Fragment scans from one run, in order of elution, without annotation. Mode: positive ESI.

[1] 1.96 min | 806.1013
644.0104 999
185.0787 780
645.0112 142
186.0798 64
622.0343 29
646.0188 26
135.0033 26
187.0570 25
185.0450 24

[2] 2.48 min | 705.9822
644.0091 999
705.9830 300
645.0057 195
602.0214 173
685.9791 55

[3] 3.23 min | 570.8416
230.1132 999
215.1397 369
243.1334 226
231.1195 174
570.8402 121
284.1353 100
213.0867 98
329.1824 76
110.0719 73
133.0592 56
197.1281 46
488.8023 40
70.0661 35
225.1247 35
244.1345 33
129.1012 30
216.1422 29
497.8078 25
183.1479 24
342.2006 23
249.0948 23
491.3170 22

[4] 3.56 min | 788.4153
788.4144 999
675.3326 64
771.3883 53
241.1294 36
781.9176 34
782.4196 33
658.3081 26
772.3917 24
269.1249 24
676.3318 19
511.2548 17
528.2721 17
782.9196 14
157.1084 14
657.3148 13
227.1032 12
112.0872 12
243.1317 12
659.3043 11
786.4417 9
286.1469 9
382.2047 9

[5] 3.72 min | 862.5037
862.5010 999
605.3060 350
140.0683 259
645.3342 234
646.3311 233
644.3339 220
502.2639 217
226.1199 185
801.9225 181
577.3078 164
284.1239 155
802.4301 149
812.9105 145
403.1952 144
397.2076 142
339.2025 140
450.2368 133
399.2149 130
615.3477 124
389.1812 122
398.2147 118
503.2734 112

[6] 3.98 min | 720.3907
720.3903 999
607.3068 142
698.4077 107
468.2469 50
508.2385 45
608.3121 42
355.1609 40
699.4142 38
567.3157 38
490.2265 35
226.1178 30
561.3024 27
454.2295 26
478.2005 21
462.2325 19
585.3231 18
506.1950 16
211.1430 15
589.2960 15
183.1503 15
539.3196 14
469.2489 13

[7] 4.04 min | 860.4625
806.4263 999
824.4435 544
860.4581 503
776.4209 415
842.4485 350
825.4533 346
807.4350 335
801.4253 323
812.4113 303
585.3287 219
140.0700 218
801.9259 217
675.3334 199
812.9169 192
230.1385 190
843.4446 174
355.1589 171
813.4211 159
546.2510 156
576.2711 156
698.4166 146
802.4276 144

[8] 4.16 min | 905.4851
905.4844 999
758.4140 36
358.1367 28
244.0937 27
471.2216 22
662.3992 18
888.4623 15
759.4182 14
791.4423 10
740.4097 10
322.1902 7
443.2266 6
889.4618 6
472.2221 6
359.1381 6
253.1635 6
663.4014 5

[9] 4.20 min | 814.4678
244.0928 999
683.3724 847
814.4601 818
570.2893 771
358.1362 735
327.2032 635
228.1350 578
456.2457 555
471.2211 546
684.3704 532
213.1596 441
185.1648 440
553.2610 429
357.1766 405
666.3453 356
585.2984 251
525.2688 248
638.3526 243
584.3087 231
200.1408 218
602.3128 194
508.2417 184

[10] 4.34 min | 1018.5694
1018.5690 999
871.4983 24
662.3909 16
471.2210 14
584.3041 12
872.4991 10
1002.5324 9
935.4924 8
357.1783 8
1001.5306 8
228.1351 7
1006.4725 6
1007.4755 6
663.4019 5

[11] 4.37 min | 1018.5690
1018.5694 999
135.0004 54
326.2136 37
935.4872 36
871.5124 29
695.3685 27
1006.4718 27
811.3775 25
802.4135 25
507.2873 23
790.9308 23

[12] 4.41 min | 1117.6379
1117.6370 999
662.3998 10
970.5739 9

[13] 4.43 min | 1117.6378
1117.6371 999
662.4025 15
970.5704 9
683.3745 6
971.5613 5

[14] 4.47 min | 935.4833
935.4827 999
788.4186 21
917.4776 19
933.5023 13
447.1915 10
918.4642 10
845.4642 9
699.3419 7
846.4677 7
790.4330 7
773.4387 6
774.4443 6
419.1952 6
483.2044 6
899.4878 6
789.4082 5
768.9473 5

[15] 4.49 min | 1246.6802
1246.6796 999
1228.6746 10
1229.6666 9
662.3967 8
1099.6134 6

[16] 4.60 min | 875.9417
230.1125 999
872.3543 402
873.3563 287
200.1025 182
860.4258 179
231.1191 165
844.3596 126
301.1507 114
828.3957 112
875.9495 108
861.4213 101
326.2057 101
429.2154 98
594.3245 98
812.4192 94
866.3539 89
873.9455 77
213.0879 74
728.3904 73
845.3691 72
874.3713 66
212.0991 64

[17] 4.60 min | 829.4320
230.1141 999
681.3186 979
564.2422 428
635.3220 354
807.4120 349
337.2244 297
582.2521 282
682.3262 275
594.3248 271
365.2190 252
663.3105 230
806.4090 211
491.2483 211
473.2790 199
536.2492 191
565.2457 186
231.1144 178
558.2894 133
636.3168 127
820.4211 121
227.0998 116
326.1741 115

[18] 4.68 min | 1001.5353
326.2070 999
327.2101 191
229.1548 177
1001.5377 122
838.4316 82
340.1628 64
838.9335 60
781.8896 43
453.2444 41
782.3897 35
839.4337 29
195.1136 27
261.1208 23
226.1219 21
230.1602 21
439.2922 20

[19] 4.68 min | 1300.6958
594.3238 999
1300.6940 900
838.4465 318
595.3289 309
365.2187 259
839.4534 179
609.3387 157
337.2236 127
1071.5847 104
1072.5891 94
300.1917 80
1001.5056 80
596.3296 73
230.1124 67
610.3412 56
577.2991 54
1002.5143 50
463.2573 43
840.4529 42
399.2043 42
366.2232 39
707.3918 36

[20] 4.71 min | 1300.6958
1300.6956 999
594.3249 961
838.4456 322
365.2214 280
609.3431 200
595.3304 178
839.4495 168
337.2224 159
230.1143 129
1071.6021 127
1072.5873 101
1001.5110 97
366.2163 73
560.3168 72
840.4587 70
201.1258 64
1002.5078 59
610.3268 58
577.2896 50
135.0017 49
300.1848 46
861.4546 44

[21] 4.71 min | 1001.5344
326.2070 999
229.1544 255
327.2100 149
1001.5270 148
340.1640 85
838.4354 85
838.9333 69
453.2449 55
781.8876 53
782.3864 44
839.4401 39
328.2126 33
135.0033 25
261.1235 24
408.1886 21
782.8843 21

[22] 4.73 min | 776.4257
245.1136 999
583.3246 310
230.1134 198
725.4196 176
296.1964 175
707.4098 147
246.1158 140
455.2633 138
197.1287 133
584.3258 125
331.1616 123
626.3531 93
342.1823 88
726.4221 84
395.2647 83
355.1607 72
472.2908 67
169.1330 61
486.2704 61
708.4017 59
397.2425 58
608.3418 55

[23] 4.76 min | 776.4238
245.1131 999
583.3232 287
230.1120 231
725.4164 228
296.1995 178
246.1148 158
342.1823 124
584.3223 119
197.1284 114
395.2664 100
355.1589 99
455.2651 99
472.2963 96
707.4028 93
70.0660 85
331.1639 85
626.3445 85
708.4053 76
298.1813 76
627.3514 76
217.1338 68
430.2308 67

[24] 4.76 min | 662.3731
245.1134 999
298.1754 210
496.3111 208
397.2430 204
583.3240 202
455.2640 175
342.1807 163
246.1151 130
70.0657 102
497.3124 87
644.3356 86
148.0603 77
296.1978 74
120.0794 74
584.3284 73
593.3715 71
199.1077 65
355.1605 60
297.1920 59
398.2492 56
86.0974 56
197.1293 56

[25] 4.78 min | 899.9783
491.2180 999
491.2415 984
725.4175 868
326.1716 715
583.3267 607
296.1989 557
265.1228 450
735.3668 433
227.1037 424
626.3543 399
331.1626 367
230.1123 352
707.4119 309
492.2184 267
166.0532 255
197.1271 249
245.1287 230
395.2664 230
455.2636 228
726.4220 214
298.1780 207
430.2310 202

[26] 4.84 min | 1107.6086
326.2076 999
327.2106 173
229.1545 171
1107.6113 90
945.0089 39
453.2492 38
944.5094 35
213.1587 34
778.4443 29
340.1627 26
230.1579 25
328.2117 24

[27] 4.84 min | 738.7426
326.2075 999
229.1542 504
213.1598 191
136.0751 175
327.2095 172
185.1642 127
340.1620 126
217.1323 95
226.1180 92
736.9174 86
736.4144 82
230.1575 80
183.1502 77
211.1457 73
245.1289 66
453.2438 54
625.3756 48
324.2278 47
441.3023 45
70.0655 44
155.0826 42
502.2775 36

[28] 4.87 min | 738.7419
326.2074 999
229.1547 525
213.1607 193
327.2113 186
340.1611 158
185.1648 129
217.1322 109
226.1182 103
136.0766 91
230.1581 79
245.1310 75
211.1438 74
453.2467 72
86.0965 62
441.3058 61
183.1459 50
399.2004 45
120.0814 44
195.1118 43
736.4156 40
408.1980 39
231.1709 37

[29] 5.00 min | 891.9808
725.4191 999
583.3237 889
475.2223 862
227.1025 759
707.4089 507
326.1713 507
296.1972 461
726.4221 449
230.1137 439
331.1613 355
626.3513 336
395.2659 311
584.3273 299
197.1282 275
708.4078 246
455.2666 238
476.2259 230
199.1075 219
608.3403 211
496.3134 201
249.1270 191
298.1768 184

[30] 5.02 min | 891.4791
227.1029 999
725.4178 954
583.3246 937
475.2219 868
296.1979 565
230.1134 539
326.1717 532
707.4096 517
331.1619 383
726.4223 374
197.1281 338
199.1078 312
584.3279 300
395.2652 294
626.3499 294
455.2664 264
708.4054 263
249.1270 234
608.3408 229
298.1769 224
476.2247 213
496.3134 210

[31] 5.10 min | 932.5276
932.5272 999
541.2808 390
339.2029 306
688.3485 293
470.2423 265
801.4305 249
410.2377 169
347.1716 165
802.4380 155
342.1823 154
542.2843 132
689.3459 118
557.3073 115
670.3978 113
411.2444 100
471.2449 88
513.2853 87
183.1478 78
671.3939 75
332.2010 69
591.3522 69
460.2599 68

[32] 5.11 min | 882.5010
725.4203 999
457.2677 705
227.1035 684
583.3223 541
230.1140 433
707.4114 431
296.1959 421
726.4236 386
331.1587 375
584.3297 350
326.1727 301
197.1285 290
626.3558 249
199.1074 241
395.2595 228
397.2431 204
455.2651 198
496.3141 179
228.1051 167
708.4119 165
169.1337 162
231.1699 146

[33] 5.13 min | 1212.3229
245.1134 999
583.3242 348
827.4283 177
584.3251 128
246.1176 89
455.2700 77
472.2865 75
828.4305 75
342.1822 73
1032.6091 73
373.1738 72
355.1590 60
356.1535 46
638.3536 43
888.4636 43
217.1357 37
829.4222 36
887.9634 34
263.1398 32
585.3284 31
682.3977 31
888.9830 30

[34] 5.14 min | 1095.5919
326.2074 999
1095.5867 424
327.2121 210
801.4304 206
339.2025 181
914.5141 180
541.2805 169
410.2412 138
470.2479 124
910.9903 104
660.3572 97
802.4337 96
689.3542 92
213.1587 91
557.3080 90
688.3570 86
229.1543 84
910.4884 67
135.0036 66
935.4919 61
671.4025 60
279.1368 59

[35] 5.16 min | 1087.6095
326.2073 999
229.1561 221
327.2113 197
453.2386 52
135.0022 49
778.4513 49
340.1609 46
925.0026 44
195.1134 43
439.2943 35
868.4583 32
119.0804 31
230.1187 28
328.2177 27
737.9089 27
984.5460 27
132.9892 26
217.1319 25
454.2405 24

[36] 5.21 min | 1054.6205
292.1304 999
1054.6196 934
647.3393 747
421.1697 741
136.0756 691
227.1758 680
441.3094 583
199.1802 431
956.5530 356
518.2971 337
258.1066 316
648.3350 293
231.1686 280
390.2411 259
534.2539 253
211.1441 250
324.2277 250
326.1763 247
843.4640 231
491.2515 230
939.0390 226
86.0952 219

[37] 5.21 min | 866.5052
473.2761 999
862.9848 386
474.2794 325
862.4836 210
863.4834 177
376.2222 136
342.1812 65
863.9890 63
638.3493 59
475.2825 58
200.1402 48
279.1705 48
245.1290 45
217.1327 41
572.3420 36
360.1958 35
120.0807 34
228.1334 32
377.2256 31
195.1121 31
813.4525 25
409.2430 24

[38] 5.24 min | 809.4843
473.2756 999
474.2786 332
376.2240 144
245.1286 78
342.1807 63
217.1336 59
751.4355 59
279.1704 55
475.2817 55
638.3507 46
120.0804 44
377.2270 43
360.1928 42
195.1126 42
211.1446 35
308.1957 34
752.4373 32
572.3442 32
573.3513 29
183.1489 27
537.3042 25
126.0547 25

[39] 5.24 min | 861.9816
861.9809 999
473.2766 734
474.2782 161
376.2256 104
638.3544 70
279.1674 55
342.1841 55
169.1361 46
742.4460 45
812.9493 45
197.1277 42
812.4435 40
200.1394 40
217.1338 39
120.0798 38
228.1342 37
409.2423 35
741.9402 35
360.1904 33
572.3470 33
245.1277 33
537.2943 31

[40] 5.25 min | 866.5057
473.2756 999
474.2772 239
862.9865 181
862.4838 146
376.2238 111
342.1805 76
638.3499 75
863.4864 74
475.2841 59
245.1304 56
279.1699 53
572.3414 49
639.3614 39
377.2257 37
863.9906 37
120.0813 36
195.1136 33
409.2408 32
308.1962 32
200.1392 31
197.1283 30
537.3040 30

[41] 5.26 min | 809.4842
473.2757 999
474.2786 330
376.2226 181
342.1817 83
217.1338 76
245.1287 76
751.4334 66
279.1702 66
475.2818 58
360.1932 52
638.3527 50
120.0804 47
195.1129 44
377.2266 43
308.1962 34
572.3427 34
409.2438 32
573.3489 31
537.3038 31
126.0543 30
211.1437 29
752.4348 26

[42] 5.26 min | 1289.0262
475.2222 999
583.3245 530
227.1029 455
326.1714 387
1057.5396 275
476.2254 220
584.3267 164
1058.5410 151
1032.6074 119
455.2658 114
199.1075 103
249.1272 93
887.9691 83
638.3509 81
888.4702 76
342.1812 76
1059.5422 71
603.2812 70
477.2227 64
1033.6116 62
327.1736 57
472.2919 56

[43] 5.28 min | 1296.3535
475.2226 999
227.1019 430
326.1706 324
1056.5658 303
1056.0657 261
1296.3541 258
476.2258 245
1057.5494 194
1057.0645 182
583.3254 169
887.9669 147
888.4709 139
638.3506 123
235.1451 113
1058.5515 112
1079.5197 100
249.1271 96
360.1933 92
340.1619 91
217.1346 88
888.9728 85
308.1965 81

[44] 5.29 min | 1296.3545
475.2223 999
227.1025 460
326.1717 312
1056.5662 295
1056.0643 275
476.2247 270
1296.3553 217
583.3245 216
1057.0648 207
1057.5507 191
888.4680 149
887.9714 133
1079.5198 124
638.3514 121
235.1438 116
340.1628 115
263.1396 110
249.1268 102
453.2465 95
199.1091 93
1058.5524 92
308.1979 90

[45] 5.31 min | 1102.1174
475.2228 999
227.1021 544
1057.5374 421
583.3221 416
326.1707 395
476.2258 270
1058.5431 249
584.3278 161
455.2637 156
342.1803 140
751.4355 125
477.2200 113
1046.6206 110
249.1255 107
199.1067 105
1059.5420 91
228.1056 87
638.3527 85
603.2781 84
327.1744 75
908.4860 73
752.4409 73

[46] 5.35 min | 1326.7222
475.2229 999
583.3245 495
227.1023 439
326.1716 378
1057.5386 371
476.2265 262
584.3265 174
1058.5377 172
455.2644 130
1032.6127 106
199.1077 95
603.2815 93
945.0096 88
944.5067 86
638.3575 79
1059.5415 78
342.1801 72
228.1045 71
1033.6173 70
472.2904 69
477.2214 68
249.1276 65

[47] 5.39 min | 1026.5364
201.1227 999
300.1920 836
173.1278 340
475.2194 202
463.2571 175
136.0761 155
301.1915 151
227.1029 139
202.1265 128
453.2430 113
120.0808 107
340.1624 104
245.1292 93
217.1357 92
226.1159 88
255.1684 87
476.2253 82
72.0824 78
326.1713 77
583.3202 77
249.1259 71
638.3508 71

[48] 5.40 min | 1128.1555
261.1595 999
374.2434 781
1128.1541 779
794.4080 521
441.3066 454
233.1645 356
292.1322 270
262.1631 265
405.2124 237
258.1096 224
795.4100 204
665.3683 202
211.1429 199
421.1725 195
231.1697 179
537.3112 178
898.5517 166
375.2464 162
1094.6663 162
120.0810 159
509.3164 155
324.2277 153

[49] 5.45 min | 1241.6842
441.3052 999
1151.6864 984
1131.5758 710
1152.6949 641
730.9587 614
864.4493 570
807.9058 563
1131.0800 563
920.9892 546
475.2219 538
649.3235 478
1241.6787 460
1094.6663 450
231.1703 423
921.4987 383
649.8263 379
211.1435 378
1132.0791 377
734.3736 359
731.4552 355
808.4091 354
722.8533 353

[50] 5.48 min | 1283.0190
475.2223 999
227.1022 386
326.1720 325
1056.5664 282
1057.5422 245
1056.0624 238
583.3253 238
476.2259 227
638.3506 210
1057.0686 191
340.1616 174
1079.5219 137
263.1400 116
1058.5431 116
245.1282 114
360.1910 113
603.2791 112
871.4746 105
867.9641 100
217.1333 97
365.2194 95
868.4663 94

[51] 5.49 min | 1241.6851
441.3066 999
1151.6870 709
1131.5789 582
1131.0751 570
1152.6940 562
864.9498 541
734.3752 540
649.3257 533
1241.6831 515
808.4023 478
731.4544 477
807.9042 475
211.1463 459
231.1680 451
292.1286 439
730.9506 435
1132.0739 415
864.4433 401
649.8229 382
1094.6791 374
921.5015 373
233.1277 372

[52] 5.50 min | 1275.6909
475.2224 999
583.3248 659
227.1025 480
1057.5413 396
326.1718 371
638.3501 298
584.3266 240
1032.6089 235
476.2246 223
1058.5422 220
340.1616 149
455.2666 134
1033.6161 131
409.2458 118
308.1967 115
249.1267 115
871.4743 107
639.3547 98
933.5406 95
199.1073 92
477.2249 89
342.1814 88

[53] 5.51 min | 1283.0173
475.2215 999
227.1030 440
326.1698 323
476.2252 265
1057.5402 262
583.3256 256
1056.5646 214
1079.5231 208
638.3493 206
1056.0634 180
340.1613 179
1057.0696 174
245.1288 146
1058.5404 129
871.4755 114
217.1337 113
365.2169 111
360.1936 110
868.4587 109
477.2197 105
263.1400 103
337.2227 99

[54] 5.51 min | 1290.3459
475.2226 999
227.1024 409
326.1730 401
1290.3451 383
1288.3417 329
263.1400 326
245.1287 313
217.1324 271
1288.6801 245
360.1943 208
1056.5699 198
476.2213 197
1056.0681 187
1057.5455 184
1288.0081 181
583.3243 170
235.1418 162
365.2199 155
1079.5153 141
1287.6671 139
337.2216 134
199.1095 126

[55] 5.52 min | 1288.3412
475.2231 999
227.1023 466
217.1348 304
326.1705 252
263.1381 219
245.1287 216
1288.3351 212
1056.5718 203
360.1910 203
235.1447 190
476.2244 164
365.2182 153
337.2265 146
1057.5554 144
249.1274 140
70.0656 121
583.3205 116
1056.0729 110
1057.0691 107
1058.5385 106
638.3557 105
340.1638 99

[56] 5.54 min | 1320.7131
475.2222 999
227.1029 452
326.1712 367
583.3247 350
1057.5471 303
1056.5664 275
476.2256 248
1056.0658 247
1057.0609 213
620.3409 174
340.1645 169
1079.5188 163
638.3516 150
925.0079 133
376.2239 132
1058.5408 132
984.5564 129
213.1593 125
603.2796 113
584.3246 112
477.2200 101
453.2477 94

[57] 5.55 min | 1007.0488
583.3233 999
227.1028 945
475.2223 941
300.1915 598
326.1698 566
340.1625 561
201.1234 469
638.3488 396
453.2473 387
455.2624 380
584.3271 340
249.1260 313
226.1185 286
342.1835 279
463.2548 227
809.4212 227
476.2285 225
199.1080 224
308.1969 213
197.1289 199
296.1952 196
120.0803 189

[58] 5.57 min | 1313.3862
475.2212 999
583.3243 661
1057.5387 486
227.1023 401
326.1720 352
584.3267 278
476.2230 266
638.3484 265
1032.6135 249
1058.5416 236
340.1628 165
455.2667 155
342.1798 151
296.1974 138
1033.6071 137
199.1067 127
620.3444 112
984.5585 102
327.1735 100
924.5076 100
1059.5323 95
472.2895 92

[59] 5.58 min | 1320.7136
475.2224 999
227.1017 470
326.1720 383
583.3268 367
1057.5422 347
1058.5474 283
1056.0641 270
1057.0630 246
476.2232 233
638.3472 172
340.1641 165
455.2667 164
376.2259 160
1056.5717 157
584.3322 150
984.5502 136
249.1259 126
213.1631 117
453.2435 115
924.5025 111
620.3423 107
217.1326 106

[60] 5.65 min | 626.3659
623.0317 999
624.0352 289
541.0078 107
622.0322 45
540.0031 34
478.9880 32
477.9935 28
559.0229 27
136.0756 25
542.0123 23
394.9736 21

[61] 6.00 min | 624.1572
622.0286 999
540.0059 110
477.9900 40
558.0170 32
475.9935 22
393.9703 20

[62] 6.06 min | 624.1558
622.0289 999
540.0070 106
477.9895 39
558.0174 36
393.9699 22
475.9954 21

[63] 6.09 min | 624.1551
622.0287 999
540.0054 106
477.9900 38
558.0157 32
393.9707 22
475.9937 20

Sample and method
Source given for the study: food metagenome
MS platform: maXis
Method: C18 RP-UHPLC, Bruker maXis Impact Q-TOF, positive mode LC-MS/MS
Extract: ethanol
Material: food and beverage
Title: Global Foodomics dataset 3500
Tags: food
Repository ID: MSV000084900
